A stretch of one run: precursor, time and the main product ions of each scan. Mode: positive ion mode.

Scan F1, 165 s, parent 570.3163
105.0357 | 51
129.0702 | 55
162.9773 | 45
183.1174 | 65
229.1642 | 43
250.8179 | 43
252.1184 | 47
273.8009 | 49
286.0091 | 55
296.9960 | 41
299.9697 | 43
301.1231 | 45
361.9661 | 45
373.2601 | 47
395.6966 | 55
398.4781 | 63
421.4734 | 51
426.7323 | 51
477.1366 | 43
490.0089 | 61
490.2026 | 57
491.0877 | 57
503.9875 | 53
527.0695 | 45
565.5611 | 43
567.2452 | 53
567.2777 | 63
570.3161 | 100

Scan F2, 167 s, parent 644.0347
97.0357 | 6
101.0748 | 6
136.0832 | 7
207.9536 | 9
223.9321 | 9
269.9166 | 6
276.9387 | 8
291.9703 | 6
309.9466 | 8
311.9504 | 6
329.9124 | 7
355.8515 | 6
376.9216 | 7
454.4492 | 6
461.4190 | 7
519.9891 | 7
535.4647 | 8
536.8521 | 6
548.3563 | 7
555.8809 | 7
580.9998 | 7
601.8978 | 8
602.0247 | 46
622.0269 | 9
624.7119 | 6
641.0052 | 100
641.4966 | 15
642.5099 | 9

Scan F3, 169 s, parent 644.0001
129.9662 | 4
201.0462 | 4
245.0999 | 5
307.9915 | 5
308.9998 | 5
319.1574 | 4
321.1018 | 4
328.0072 | 4
328.9403 | 6
338.7117 | 6
426.8709 | 5
455.9859 | 5
483.1027 | 4
514.9498 | 5
520.0079 | 5
520.1626 | 5
537.0682 | 6
581.9507 | 5
599.9634 | 6
601.9367 | 5
602.0259 | 27
603.0287 | 4
622.0237 | 5
635.9286 | 5
640.9526 | 4
640.9987 | 19
641.5176 | 6
644.0081 | 100

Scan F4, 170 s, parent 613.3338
86.1033 | 7
206.9314 | 7
214.1113 | 6
224.9529 | 5
270.1497 | 6
282.0557 | 8
284.0915 | 6
294.0749 | 6
301.9648 | 8
312.8192 | 7
316.1267 | 6
335.1291 | 7
364.0897 | 9
387.2353 | 7
388.8899 | 7
406.0279 | 7
453.8813 | 6
460.7851 | 7
481.0458 | 7
500.3598 | 6
512.2351 | 7
515.2455 | 6
525.4507 | 7
526.9436 | 6
557.4011 | 6
560.2205 | 6
561.5734 | 5
613.3414 | 100

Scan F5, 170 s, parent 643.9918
183.1178 | 10
229.9215 | 11
234.9351 | 12
252.9845 | 10
317.9937 | 11
328.9958 | 13
329.2996 | 12
434.9431 | 10
450.4330 | 13
455.9982 | 11
465.2119 | 13
472.9609 | 11
541.6475 | 11
542.9342 | 14
560.9247 | 18
561.7188 | 11
576.8938 | 10
578.9779 | 11
580.9816 | 11
582.0101 | 22
602.0178 | 59
604.0228 | 11
622.0241 | 18
631.2005 | 11
641.0067 | 100
641.4835 | 36
641.5493 | 23
641.7861 | 19

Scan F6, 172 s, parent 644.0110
97.9953 | 2
136.0792 | 2
188.9826 | 2
225.1227 | 2
247.9363 | 2
266.0287 | 2
273.2398 | 2
308.9642 | 3
309.0442 | 2
320.0018 | 2
324.1086 | 2
334.9451 | 2
424.7857 | 3
518.0043 | 3
529.2265 | 4
558.1545 | 3
561.0158 | 2
567.0748 | 3
576.5817 | 2
582.0212 | 2
602.0269 | 16
607.3585 | 3
622.0261 | 2
641.0040 | 40
641.5046 | 13
642.0006 | 2
642.3602 | 2
644.0099 | 100

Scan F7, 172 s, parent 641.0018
230.9932 | 10
232.9524 | 10
246.9263 | 14
248.9844 | 15
261.9132 | 10
294.8693 | 10
314.1337 | 8
329.0623 | 9
330.1735 | 13
353.1555 | 11
394.9342 | 9
435.4811 | 11
455.9931 | 11
457.0203 | 8
457.1272 | 8
471.5174 | 8
497.7033 | 14
499.9955 | 11
518.0028 | 14
522.0007 | 14
562.0236 | 9
562.0645 | 9
601.8973 | 9
602.0283 | 37
610.1362 | 9
621.9336 | 10
638.0105 | 8
641.0032 | 100

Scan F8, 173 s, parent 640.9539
89.0502 | 15
89.0639 | 14
136.0791 | 25
143.0926 | 17
228.9755 | 19
245.1322 | 15
248.9188 | 19
308.0943 | 17
310.3288 | 15
313.1151 | 14
384.4285 | 19
460.0989 | 16
475.9697 | 27
476.0069 | 15
477.4878 | 18
501.9981 | 22
517.9875 | 15
521.8846 | 14
521.9854 | 17
525.3230 | 14
541.9743 | 14
562.0131 | 16
571.8126 | 15
582.0230 | 24
602.0199 | 100
619.9955 | 15
638.2937 | 18
639.2770 | 15

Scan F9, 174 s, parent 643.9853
220.1729 | 12
222.1213 | 9
226.1236 | 12
290.8823 | 9
306.9951 | 12
315.1631 | 9
329.6982 | 11
351.9689 | 9
373.9696 | 9
398.9584 | 10
435.9824 | 10
469.3388 | 12
473.9690 | 12
537.9522 | 9
552.1282 | 9
560.1494 | 9
581.5783 | 10
596.9069 | 9
597.1356 | 12
602.0289 | 100
606.1489 | 11
617.9531 | 15
618.9373 | 9
622.0264 | 21
641.0090 | 94
641.1927 | 13
641.5068 | 45
642.0173 | 10

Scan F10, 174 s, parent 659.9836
154.9366 | 10
161.0186 | 8
164.0730 | 8
183.1136 | 9
215.1497 | 9
245.9497 | 11
287.9264 | 10
296.1317 | 9
325.9522 | 8
401.8364 | 13
419.9927 | 13
438.7888 | 10
487.9422 | 9
494.0444 | 10
504.5789 | 10
522.0202 | 9
523.0588 | 9
549.9136 | 8
593.0830 | 8
613.3925 | 9
622.0109 | 9
641.0161 | 17
641.7689 | 9
650.0083 | 10
650.4984 | 8
657.3673 | 100
658.3657 | 39
659.9872 | 23

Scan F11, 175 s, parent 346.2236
85.0330 | 27
138.1010 | 6
152.0610 | 6
152.1143 | 6
156.0694 | 10
160.9483 | 9
171.1035 | 7
174.9054 | 6
185.1228 | 6
194.9433 | 6
225.1042 | 6
228.9676 | 6
236.1156 | 8
241.1351 | 9
247.0216 | 8
260.1331 | 7
263.2460 | 7
272.9203 | 8
290.9206 | 6
294.1100 | 7
296.0956 | 6
299.1880 | 6
300.6732 | 7
300.8279 | 9
302.8983 | 6
317.1749 | 8
325.0925 | 9
346.2261 | 100

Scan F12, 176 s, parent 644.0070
98.9211 | 2
194.9211 | 2
244.9233 | 2
268.9809 | 2
331.9512 | 2
342.2440 | 2
374.0185 | 4
391.9762 | 2
449.9391 | 2
455.9789 | 2
477.6719 | 2
525.2957 | 2
527.6740 | 2
540.0259 | 2
560.1548 | 2
602.0306 | 8
603.0379 | 4
609.0212 | 2
617.9625 | 4
622.0242 | 6
625.1465 | 3
637.9818 | 2
641.0075 | 22
641.2491 | 2
641.5176 | 3
641.5526 | 3
641.9473 | 2
644.0097 | 100

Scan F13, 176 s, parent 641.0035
212.1053 | 12
212.9225 | 12
221.0645 | 15
228.9791 | 11
240.9351 | 13
246.0814 | 11
257.9626 | 11
268.9442 | 11
283.9044 | 13
294.9392 | 10
304.8970 | 12
318.1734 | 12
331.9385 | 10
386.8464 | 10
430.6711 | 11
439.0441 | 10
471.6938 | 14
474.6751 | 11
481.7691 | 15
484.6516 | 10
500.8483 | 11
503.9313 | 17
510.9127 | 14
569.1394 | 12
596.3221 | 13
601.9887 | 13
602.0225 | 26
641.0037 | 100

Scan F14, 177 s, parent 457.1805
99.0999 | 7
131.0650 | 11
144.0736 | 8
147.0555 | 8
164.0722 | 30
177.1074 | 8
187.1226 | 12
216.0804 | 8
226.0411 | 11
231.1776 | 8
267.1796 | 7
273.0760 | 7
286.0926 | 11
314.0880 | 14
315.0947 | 16
316.1296 | 8
332.0999 | 100
333.0616 | 10
333.0906 | 16
354.9892 | 10
369.0546 | 9
408.4533 | 11
413.0607 | 7
414.2138 | 8
421.0113 | 11
433.4558 | 8
436.1363 | 7
457.1769 | 8

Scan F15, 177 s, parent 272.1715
83.0652 | 11
83.0905 | 4
84.0491 | 37
84.0876 | 4
97.1066 | 8
101.0770 | 7
125.1004 | 25
126.1029 | 6
126.1285 | 4
129.0708 | 35
130.0532 | 100
131.0559 | 7
136.9922 | 4
142.0231 | 4
147.0797 | 36
148.0769 | 5
158.0867 | 11
159.0350 | 5
171.0397 | 4
181.0246 | 4
197.1196 | 3
214.1210 | 5
222.0332 | 3
225.1656 | 6
251.0857 | 6
253.1529 | 6
254.1351 | 5
272.1719 | 8

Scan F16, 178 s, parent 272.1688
84.0499 | 30
85.0321 | 8
97.1075 | 6
98.1116 | 9
101.0766 | 50
102.0639 | 9
116.1381 | 7
125.0792 | 9
125.1007 | 18
129.0686 | 29
130.0534 | 100
131.0547 | 8
142.1309 | 7
144.9334 | 6
147.0794 | 79
148.0772 | 8
149.1344 | 7
158.0845 | 32
189.0117 | 6
189.1539 | 6
196.0314 | 8
209.1435 | 7
225.1609 | 8
230.8846 | 7
249.1119 | 6
253.1565 | 9
254.1500 | 15
268.9745 | 6

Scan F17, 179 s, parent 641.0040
169.9593 | 12
185.0550 | 12
189.0457 | 12
189.9344 | 17
215.1306 | 13
219.0376 | 14
228.1199 | 13
229.1565 | 14
272.9357 | 16
336.8946 | 16
355.8945 | 15
358.9552 | 14
366.0488 | 16
390.3728 | 19
413.7085 | 13
474.2166 | 15
476.9854 | 13
479.9750 | 17
490.7060 | 13
491.9544 | 16
518.0079 | 19
534.5450 | 15
548.1080 | 19
582.0061 | 26
583.2297 | 13
602.0245 | 85
603.0326 | 16
641.0007 | 100

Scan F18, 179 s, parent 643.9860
216.1503 | 15
257.0771 | 13
296.9998 | 13
309.9578 | 13
332.9500 | 13
351.9559 | 11
394.9765 | 11
416.3607 | 16
417.0328 | 18
436.0849 | 11
456.2098 | 16
481.1060 | 12
485.1139 | 17
486.0619 | 13
504.0002 | 15
515.0542 | 11
522.0060 | 11
525.0850 | 12
541.9911 | 12
550.9897 | 12
577.4243 | 17
602.0240 | 57
603.0327 | 29
612.3738 | 11
622.0350 | 16
638.9598 | 13
641.0090 | 100
641.5086 | 63

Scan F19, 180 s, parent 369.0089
120.9824 | 100
128.8247 | 40
185.9601 | 37
200.9844 | 37
216.1664 | 39
220.1232 | 34
229.9249 | 66
243.9061 | 37
247.9373 | 83
253.0091 | 39
253.9502 | 51
254.9289 | 36
283.1495 | 36
285.9579 | 36
292.0390 | 69
296.9325 | 49
299.9900 | 34
311.0157 | 43
323.1210 | 47
339.7074 | 46
348.4211 | 56
351.9593 | 40
353.7262 | 37

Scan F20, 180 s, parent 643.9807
160.0476 | 26
268.9899 | 22
309.9585 | 21
351.1027 | 39
394.0837 | 24
436.0554 | 24
458.0008 | 31
463.1941 | 28
509.1068 | 22
550.0306 | 35
563.1414 | 27
574.1688 | 22
575.7282 | 20
578.9507 | 22
582.2980 | 24
584.0194 | 24
586.1766 | 25
596.2883 | 31
601.5127 | 26
602.0278 | 98
603.0218 | 58
604.0209 | 33
617.9688 | 21
631.9954 | 28
641.0023 | 100
641.4694 | 27
641.5230 | 72
642.0139 | 29

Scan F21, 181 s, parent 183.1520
76.9336 | 4
81.0738 | 5
97.9732 | 3
115.9828 | 3
129.9847 | 4
132.0910 | 5
141.9645 | 9
143.0007 | 5
155.0691 | 5
156.1423 | 100
158.0186 | 6
158.9988 | 3
159.9509 | 5
159.9749 | 23
160.9779 | 4
161.1044 | 5
166.9985 | 5
177.9544 | 5
183.1519 | 34

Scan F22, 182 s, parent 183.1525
84.9631 | 7
101.9582 | 4
113.1105 | 4
113.9713 | 12
115.9661 | 5
115.9882 | 6
125.0176 | 9
127.9781 | 4
131.9821 | 4
134.9643 | 4
141.0657 | 4
141.9636 | 17
142.0521 | 7
147.0642 | 7
154.0511 | 7
155.8779 | 5
156.1428 | 100
157.1423 | 5
159.0781 | 7
159.9709 | 10
167.9893 | 4
183.1521 | 34

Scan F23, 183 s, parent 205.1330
85.0326 | 6
115.9585 | 4
118.0836 | 4
130.0684 | 4
162.1078 | 8
162.9541 | 4
163.0230 | 5
173.0553 | 7
176.0359 | 3
178.1220 | 11
181.0145 | 4
183.0542 | 5
188.0744 | 4
196.1317 | 8
197.0158 | 4
197.1359 | 4
198.9969 | 4
205.1340 | 100

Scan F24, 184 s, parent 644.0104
86.1060 | 3
121.0458 | 3
167.9421 | 2
221.1194 | 3
265.0429 | 2
281.2384 | 3
319.1028 | 2
351.9639 | 2
370.9657 | 2
385.7669 | 3
435.9745 | 4
480.8491 | 3
481.1621 | 3
542.7253 | 3
545.0128 | 4
550.7672 | 2
555.0043 | 2
582.0115 | 4
602.0171 | 17
603.0446 | 3
620.4265 | 3
623.0376 | 3
637.9661 | 3
641.0018 | 28
641.0900 | 3
641.5034 | 8
642.0173 | 4
644.0097 | 100

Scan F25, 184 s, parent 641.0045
206.9792 | 13
236.9099 | 15
237.0902 | 13
246.9192 | 15
247.9305 | 14
276.9318 | 16
297.9437 | 12
312.9286 | 13
332.9391 | 14
368.0759 | 15
395.9982 | 15
431.4955 | 13
436.1306 | 13
466.5670 | 15
475.0381 | 14
519.0237 | 15
520.2859 | 16
525.1955 | 14
525.4455 | 13
544.2299 | 17
562.0082 | 16
568.4385 | 12
582.0275 | 19
602.0239 | 76
603.0153 | 16
616.3538 | 12
637.9742 | 17
641.0013 | 100

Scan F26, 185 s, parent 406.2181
91.0573 | 5
99.0498 | 6
137.0587 | 5
159.0941 | 6
161.0139 | 5
166.0951 | 5
188.1199 | 10
207.1182 | 5
211.0783 | 6
224.0836 | 6
240.8665 | 5
249.1115 | 5
254.1457 | 7
262.1256 | 5
272.1208 | 6
292.9577 | 5
292.9779 | 5
334.9800 | 5
335.0740 | 8
339.0107 | 5
339.2269 | 8
343.1597 | 6
349.6790 | 5
352.0494 | 9
372.9297 | 5
386.1953 | 5
403.7198 | 16
406.2177 | 100

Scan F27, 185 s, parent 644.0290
143.1276 | 14
174.0161 | 13
211.0932 | 13
216.0390 | 16
288.9466 | 17
313.9238 | 15
334.9746 | 16
347.3412 | 13
395.9626 | 13
404.2254 | 14
412.4718 | 13
423.0583 | 16
434.4116 | 16
490.0116 | 20
542.6231 | 17
555.2652 | 18
562.0067 | 15
568.4863 | 19
582.0137 | 13
590.1282 | 14
602.0301 | 52
603.0194 | 21
623.0288 | 17
637.9609 | 15
637.9926 | 15
641.0052 | 100
641.2621 | 14
641.4970 | 26

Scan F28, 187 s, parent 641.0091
161.0945 | 16
201.1186 | 14
207.1185 | 19
209.1533 | 16
216.1366 | 16
229.1447 | 16
274.9432 | 17
290.9184 | 17
307.6769 | 18
310.1155 | 16
325.8253 | 16
327.1530 | 25
329.9521 | 22
331.9588 | 27
393.9696 | 20
414.9688 | 18
417.9736 | 22
419.0350 | 16
493.7492 | 20
520.2249 | 16
532.0244 | 17
539.2034 | 17
548.5812 | 19
569.2242 | 15
597.8981 | 23
600.9413 | 19
602.0268 | 100
603.0288 | 17

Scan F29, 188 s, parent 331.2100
113.1033 | 7
137.1003 | 10
149.0111 | 5
149.0608 | 9
194.9416 | 9
209.1286 | 7
226.9911 | 5
233.0704 | 5
238.0186 | 5
265.0282 | 6
265.1904 | 7
267.9368 | 7
275.0812 | 15
286.1250 | 12
289.1495 | 9
296.9829 | 6
303.9305 | 9
306.9129 | 8
307.2156 | 6
309.0205 | 16
311.1786 | 5
315.1381 | 6
329.1957 | 6
329.2622 | 8
331.2101 | 100

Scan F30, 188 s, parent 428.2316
84.9639 | 6
102.9774 | 7
133.0880 | 6
166.0947 | 16
188.1005 | 11
219.0533 | 7
254.9414 | 6
267.0790 | 7
275.0953 | 8
304.1833 | 9
305.0636 | 7
315.0522 | 6
319.9695 | 6
321.1605 | 6
325.1955 | 7
345.1301 | 7
363.4337 | 6
368.9235 | 7
376.2415 | 6
377.0376 | 10
407.9256 | 6
412.0074 | 6
414.0174 | 6
420.7705 | 7
425.7250 | 27
426.2209 | 7
426.2858 | 10
428.2305 | 100

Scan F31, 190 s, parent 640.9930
167.0934 | 35
200.0599 | 31
201.0075 | 34
228.9748 | 33
244.9077 | 32
259.1140 | 31
267.8743 | 37
273.0140 | 30
289.9658 | 47
297.0245 | 30
304.9880 | 34
307.9941 | 36
331.7601 | 30
378.8386 | 30
408.8900 | 33
420.2327 | 30
449.3098 | 33
493.9249 | 33
496.0052 | 32
509.9427 | 31
518.0101 | 35
538.6412 | 35
548.0510 | 33
590.1387 | 45
602.0316 | 100
622.0221 | 70
630.9810 | 33
636.0892 | 44

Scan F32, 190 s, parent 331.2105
84.0582 | 6
149.0613 | 13
159.1243 | 5
197.1037 | 7
207.1159 | 4
214.1149 | 4
225.0178 | 6
227.1157 | 6
238.1339 | 8
239.2304 | 5
244.9753 | 5
248.9077 | 4
255.9686 | 8
259.1377 | 6
261.0387 | 5
269.0039 | 12
285.1206 | 4
300.9921 | 5
308.9120 | 6
329.1976 | 17
331.2119 | 100

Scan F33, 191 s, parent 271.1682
83.0656 | 5
84.0508 | 21
85.0343 | 3
97.1073 | 8
101.0732 | 5
102.0585 | 4
112.0903 | 4
120.0546 | 4
125.1001 | 7
129.0722 | 9
130.0247 | 4
130.0536 | 100
139.0210 | 3
142.1260 | 18
147.0800 | 24
148.0877 | 6
150.0675 | 4
173.0797 | 5
175.9990 | 5
179.0859 | 4
225.1635 | 5
226.1641 | 3
242.9258 | 4
247.1628 | 4
247.9580 | 5
253.1535 | 7
254.1412 | 7
271.1660 | 39

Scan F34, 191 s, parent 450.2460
89.0661 | 8
138.0955 | 4
157.0506 | 4
163.1228 | 4
166.0963 | 9
175.0775 | 5
188.1124 | 8
199.0627 | 5
230.1165 | 5
254.1584 | 6
283.1838 | 4
285.9634 | 4
324.7678 | 5
337.2129 | 5
344.1590 | 7
354.2042 | 5
370.2524 | 5
371.1457 | 4
378.1473 | 5
384.1606 | 4
391.0550 | 4
408.0868 | 5
417.4298 | 5
435.2380 | 7
443.1542 | 5
446.1557 | 5
447.7093 | 5
450.2459 | 100

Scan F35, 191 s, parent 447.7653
86.0994 | 58
89.0664 | 64
91.0776 | 92
124.0454 | 64
131.0724 | 81
143.8842 | 100
165.0611 | 78
166.0865 | 72
178.0935 | 61
179.1232 | 64
207.0572 | 78
208.1068 | 61
210.1263 | 72
212.9114 | 72
256.0953 | 72
271.0264 | 83
271.1032 | 89
293.0924 | 75
316.1356 | 64
339.9450 | 97
356.2188 | 75
371.1339 | 94
398.4649 | 75
407.3185 | 69
427.1929 | 75
439.2724 | 89
440.2454 | 72
442.8741 | 75

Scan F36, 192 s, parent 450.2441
116.9892 | 7
162.0982 | 10
167.0298 | 8
167.0970 | 9
188.1141 | 11
205.0718 | 7
218.1097 | 11
234.1282 | 9
238.9707 | 13
246.1199 | 9
291.0422 | 8
291.0932 | 7
292.0819 | 7
320.9735 | 7
321.1175 | 7
324.1093 | 7
342.0945 | 9
394.9713 | 7
404.8209 | 10
406.8647 | 8
408.9176 | 7
414.9364 | 7
425.4723 | 7
430.1808 | 9
439.2512 | 9
439.7514 | 10
447.2442 | 20
450.2493 | 100

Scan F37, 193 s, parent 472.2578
89.0651 | 8
103.0589 | 4
131.0383 | 3
131.9943 | 4
133.0904 | 6
142.9399 | 4
166.0954 | 4
180.1021 | 4
201.1083 | 5
205.0819 | 3
298.1716 | 4
300.0817 | 4
326.9158 | 4
341.0025 | 4
353.0548 | 4
370.1028 | 6
385.1005 | 4
393.6696 | 4
413.0410 | 4
413.9670 | 4
418.3258 | 4
419.1212 | 5
461.2913 | 6
461.6573 | 4
462.2696 | 5
463.0948 | 4
469.2453 | 11
472.2556 | 100

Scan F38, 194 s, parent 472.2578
89.0643 | 4
111.0780 | 4
131.0731 | 4
136.0113 | 4
159.0348 | 3
171.1575 | 3
175.0001 | 3
199.0881 | 4
229.1537 | 3
251.0821 | 3
254.1506 | 3
254.2171 | 5
260.0377 | 3
298.1645 | 3
307.9942 | 3
320.6986 | 4
329.1329 | 3
347.1808 | 3
404.8933 | 4
431.6843 | 3
447.0267 | 3
451.0211 | 3
461.2572 | 4
466.2146 | 4
469.2508 | 19
469.9175 | 4
470.2603 | 3
472.2570 | 100

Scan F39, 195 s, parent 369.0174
94.9866 | 29
120.9832 | 24
126.1390 | 27
182.9640 | 26
206.9688 | 25
225.0167 | 24
235.9769 | 26
242.0290 | 33
247.9368 | 98
270.9102 | 31
285.9508 | 41
290.9348 | 36
299.7635 | 29
306.0350 | 34
332.9602 | 25
333.7957 | 29
347.9965 | 30
348.7294 | 47
349.0064 | 100
358.0135 | 41
360.0007 | 25

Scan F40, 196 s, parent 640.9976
127.0584 | 14
166.0515 | 12
201.1251 | 19
205.0967 | 12
245.9476 | 16
302.0964 | 15
351.9714 | 15
362.2398 | 13
362.3706 | 14
417.0218 | 13
499.5607 | 12
500.0148 | 13
512.0668 | 13
517.9954 | 20
522.0099 | 15
539.9994 | 13
540.9795 | 20
551.8212 | 12
566.4473 | 15
581.9650 | 19
582.0096 | 17
600.9888 | 16
602.0312 | 78
602.0953 | 17
603.0181 | 25
618.9633 | 17
622.0417 | 22
641.0009 | 100

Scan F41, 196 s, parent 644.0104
191.0454 | 2
204.9784 | 2
217.1233 | 2
229.9192 | 3
240.0153 | 2
244.9294 | 4
254.9640 | 2
266.1066 | 2
332.1255 | 2
348.2107 | 3
374.9633 | 3
441.1721 | 2
455.0563 | 2
491.2704 | 3
518.6848 | 2
551.3245 | 3
553.7225 | 2
582.0106 | 4
594.5092 | 2
602.0256 | 8
619.8359 | 3
622.0326 | 3
628.4128 | 3
641.0092 | 32
641.3707 | 7
641.4376 | 3
641.5037 | 13
644.0126 | 100

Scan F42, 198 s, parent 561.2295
87.0569 | 12
133.0823 | 9
146.0278 | 8
173.1058 | 8
181.0771 | 8
212.2207 | 9
215.0112 | 8
240.1137 | 10
251.0677 | 8
279.1296 | 13
282.0899 | 8
285.0976 | 15
285.1260 | 8
316.0751 | 11
323.1724 | 10
348.9440 | 8
354.7542 | 9
355.1450 | 11
363.2457 | 8
389.0694 | 11
413.9275 | 8
430.2006 | 9
458.1810 | 9
500.9869 | 12
533.7590 | 9
556.5416 | 10
559.2967 | 10
561.2328 | 100

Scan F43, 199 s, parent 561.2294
147.0843 | 8
214.0880 | 8
235.0474 | 8
240.1715 | 8
250.1009 | 8
262.1401 | 10
266.1125 | 7
280.1577 | 12
280.9789 | 8
287.1215 | 10
314.1426 | 12
322.1359 | 7
343.1740 | 10
369.1231 | 8
396.6715 | 8
433.1164 | 8
440.0844 | 9
440.1828 | 8
442.4615 | 8
454.6820 | 9
463.4211 | 9
472.6577 | 8
499.2430 | 8
501.2262 | 16
504.2727 | 8
541.0185 | 8
546.6541 | 8
561.2313 | 100

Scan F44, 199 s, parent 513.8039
89.0645 | 70
133.0907 | 100
158.9291 | 46
159.0955 | 36
166.0933 | 38
167.0175 | 41
174.0914 | 40
177.1183 | 71
185.0540 | 46
188.1086 | 36
228.9378 | 51
232.1114 | 51
262.1227 | 97
284.1284 | 56
336.9302 | 51
361.0279 | 51
367.0429 | 36
382.9177 | 52
391.1653 | 54
400.0760 | 44
401.0256 | 38
407.9618 | 48
447.8830 | 68
462.2750 | 54
474.5368 | 48
475.0881 | 46
483.1324 | 41
505.2781 | 56

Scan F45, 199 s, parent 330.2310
81.0754 | 10
107.0898 | 8
109.1059 | 24
110.1071 | 7
118.9883 | 8
127.1162 | 20
133.0668 | 9
133.1051 | 9
144.9822 | 7
149.0558 | 8
149.1381 | 7
166.0902 | 8
173.1344 | 11
182.1109 | 9
183.0949 | 8
190.1286 | 9
191.0078 | 7
207.9107 | 10
211.1515 | 8
212.0875 | 9
229.0980 | 12
265.1844 | 9
268.1028 | 9
269.1126 | 9
279.0102 | 12
285.0723 | 10
313.2289 | 9
330.2317 | 100

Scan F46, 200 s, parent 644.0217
140.0746 | 4
207.1608 | 4
210.9583 | 4
217.9081 | 3
231.0749 | 5
252.9366 | 3
335.0619 | 3
348.3867 | 4
418.8467 | 4
421.0407 | 5
426.8642 | 4
443.1971 | 4
460.8816 | 4
474.9918 | 3
541.0168 | 4
544.7182 | 3
556.4934 | 5
563.2982 | 4
582.0201 | 8
602.0229 | 19
603.0359 | 10
638.6301 | 4
638.9583 | 4
640.9660 | 6
641.0046 | 20
641.4981 | 4
642.0106 | 4
644.0134 | 100

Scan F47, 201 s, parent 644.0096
128.0426 | 2
136.9259 | 2
141.0119 | 3
211.1490 | 2
286.9881 | 3
328.1494 | 4
342.1461 | 3
376.9062 | 3
406.9592 | 3
468.7337 | 2
470.1462 | 3
506.0022 | 3
510.9557 | 2
537.9874 | 3
540.0076 | 4
548.4255 | 3
560.4651 | 2
560.9484 | 3
584.3312 | 3
602.0196 | 14
602.9672 | 4
603.0208 | 6
614.2488 | 2
622.0278 | 4
640.9536 | 3
641.0034 | 17
641.5342 | 5
644.0139 | 100

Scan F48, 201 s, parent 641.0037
126.0008 | 8
127.0910 | 8
201.1631 | 6
225.1237 | 9
256.8793 | 7
266.9237 | 7
272.1825 | 7
287.1103 | 7
320.9630 | 7
343.1627 | 7
347.1169 | 7
357.1180 | 7
417.9341 | 6
448.1241 | 6
454.5412 | 8
466.9183 | 7
482.6571 | 7
533.9467 | 7
596.0712 | 6
597.9858 | 7
601.2097 | 7
601.9602 | 7
602.0226 | 32
603.0262 | 8
622.4872 | 8
625.2728 | 8
639.3334 | 9
641.0048 | 100

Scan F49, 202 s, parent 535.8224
89.0643 | 56
118.0960 | 50
133.0882 | 68
188.0362 | 45
188.0998 | 61
232.1270 | 45
240.0980 | 45
282.8766 | 50
331.2101 | 44
332.1646 | 44
348.9565 | 55
349.9901 | 45
351.1720 | 79
361.0504 | 40
420.9267 | 74
429.2895 | 40
453.6563 | 68
467.9070 | 53
479.4302 | 44
481.3222 | 42
501.0894 | 42
508.4592 | 42
518.0488 | 48
527.3110 | 100
527.8279 | 76
529.3205 | 42
529.6177 | 42
534.1210 | 42

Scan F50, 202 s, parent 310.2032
81.0745 | 4
83.0277 | 3
83.0675 | 2
85.0341 | 38
121.1057 | 5
125.1004 | 3
129.1100 | 7
131.0883 | 3
150.0970 | 3
157.0547 | 4
160.0675 | 3
162.0079 | 3
162.1034 | 4
204.9353 | 3
205.1339 | 3
211.0107 | 3
211.1291 | 3
220.1844 | 2
225.0480 | 2
245.0730 | 2
251.1348 | 8
278.9113 | 3
283.0058 | 3
283.9770 | 3
294.0843 | 2
295.0034 | 3
308.1718 | 2
310.2043 | 100

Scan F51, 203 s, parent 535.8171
80.0591 | 58
87.0558 | 48
133.0907 | 85
147.1176 | 50
174.1339 | 63
177.1155 | 63
200.9893 | 52
210.1146 | 62
215.0515 | 54
230.0711 | 62
232.8927 | 63
259.0870 | 56
269.1956 | 58
373.2283 | 54
374.8516 | 58
400.9624 | 46
423.9612 | 48
441.9623 | 62
453.0661 | 73
455.0826 | 48
459.8090 | 67
485.3446 | 46
488.0558 | 58
493.4964 | 54
510.0024 | 54
525.2091 | 62
527.2903 | 100
535.8145 | 96

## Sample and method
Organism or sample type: Homo sapiens
Acquired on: impact
Preparation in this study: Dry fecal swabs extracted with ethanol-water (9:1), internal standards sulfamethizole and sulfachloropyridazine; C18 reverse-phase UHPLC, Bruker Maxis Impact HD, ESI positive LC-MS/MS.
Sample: method: C18 reverse phase, ESI positive, Maxis Impact HD; extract: ethanol-water (9:1); time: day 18; clinical group: healthy; material: feces
Title: Malawi Legume Study
